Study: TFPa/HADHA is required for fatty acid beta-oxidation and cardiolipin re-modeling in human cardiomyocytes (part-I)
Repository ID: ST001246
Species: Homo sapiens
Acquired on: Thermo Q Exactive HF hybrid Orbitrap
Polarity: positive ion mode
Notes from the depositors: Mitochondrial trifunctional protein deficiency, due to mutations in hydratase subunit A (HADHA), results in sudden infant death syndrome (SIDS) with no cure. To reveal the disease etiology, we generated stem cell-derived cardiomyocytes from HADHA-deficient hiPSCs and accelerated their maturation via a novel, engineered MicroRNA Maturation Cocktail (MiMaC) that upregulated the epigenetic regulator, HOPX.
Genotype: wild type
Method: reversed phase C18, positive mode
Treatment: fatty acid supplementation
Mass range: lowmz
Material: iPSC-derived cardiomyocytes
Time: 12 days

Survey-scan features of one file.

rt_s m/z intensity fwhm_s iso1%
57 268.2633 4.3e6 4 18
57 308.2558 3.9e6 4 20
59 267.1855 1.4e7 3 15
65 141.0003 2.0e6 18 8
65 398.3262 1.0e7 3 27
65 149.0233 3.7e6 14 -
67 269.2010 1.6e7 2 19
67 268.1936 2.9e6 3 -
70 399.2504 3.0e6 2 21
71 300.2895 2.6e6 3 20
71 448.3418 2.9e6 2 29
73 424.3417 1.0e7 3 26
74 466.2925 1.1e7 3 25
74 488.2744 1.9e6 3 21
74 163.1327 2.6e6 53 -
74 141.0003 2.2e6 30 6
74 325.3211 1.8e6 3 21
80 343.3317 2.2e6 2 24
80 478.3214 1.7e6 2 32
80 149.0233 3.9e6 17 -
81 496.3395 6.6e6 3 26
83 332.3311 4.7e6 2 26
87 400.3419 2.9e7 3 26
91 149.0233 4.1e6 10 -
92 284.3309 5.2e6 2 20
92 510.3551 3.6e6 3 28
96 426.3574 2.9e7 3 28
100 326.3779 9.1e6 3 24
101 510.3552 5.4e7 3 28
101 532.3371 4.7e6 3 25
102 174.1277 5.0e6 3 14
102 149.0233 4.1e6 7 -
104 149.0233 5.2e6 3 -
114 141.0004 2.0e6 7 -
115 163.1328 2.5e6 4 -
119 149.0233 6.2e6 16 -
125 524.3710 3.8e6 3 30
126 149.0233 4.9e6 5 -
127 358.3678 1.7e6 3 22
128 141.0004 2.0e6 21 -
128 149.0233 4.7e6 2 -
130 149.0233 5.2e6 3 -
131 428.3733 1.1e7 3 28
133 149.0233 6.1e6 6 -
139 301.1409 4.4e6 45 17
145 158.0270 5.9e6 48 -
145 141.0004 2.3e6 25 -
145 149.0233 8.1e6 6 -
147 724.4098 1.8e7 3 44
147 659.2865 7.4e6 4 36
148 654.3316 1.6e8 3 37
148 637.3050 6.0e7 3 37
148 682.3631 4.2e7 4 40
148 738.4255 7.4e6 3 45
148 972.4800 4.0e6 2 118
148 681.3430 2.6e6 4 -
148 163.5797 1.7e6 3 -
152 353.2661 1.0e7 3 21
152 149.0233 6.8e6 4 -
152 163.1328 3.2e6 39 -
158 149.0234 7.4e6 7 -
167 228.1958 3.8e6 3 15
167 431.3841 2.5e6 3 26
167 408.3083 1.7e6 3 22
169 149.0233 7.9e6 5 -
170 149.0234 7.8e6 2 -
171 367.2817 1.7e6 3 22
175 518.3686 1.6e6 2 32
176 431.3840 3.1e6 2 26
176 228.1958 4.8e6 2 14
176 408.3083 2.4e6 3 24
176 244.1907 1.6e6 3 14
177 367.2817 2.9e7 3 22
177 149.0233 1.3e7 8 -
177 345.2999 3.1e6 2 23
177 362.3264 2.4e6 2 21
178 711.5747 1.7e6 3 42
179 163.1328 2.8e6 7 -
180 141.0004 2.2e6 19 -
181 324.2169 4.2e6 38 20
183 301.1410 7.3e6 8 -
186 284.2946 6.6e6 2 19
186 141.0003 2.3e6 11 6
187 381.2996 2.0e7 2 24
187 149.0233 1.8e7 9 -
188 399.3103 5.4e6 3 22
188 416.3367 1.4e8 2 25
188 421.2920 1.0e8 4 25
188 339.2892 1.1e7 2 21
188 444.3679 4.7e6 4 33
188 819.5954 3.6e6 3 46
188 437.2661 3.6e6 4 22
188 479.2509 3.1e6 4 23
191 301.1409 9.2e6 5 17
191 413.2660 5.0e6 5 28
191 324.2167 3.4e6 6 21
191 436.3418 2.5e6 5 -
191 310.3103 2.3e6 2 19
194 149.0233 1.9e7 8 -
194 489.3126 1.7e6 2 31
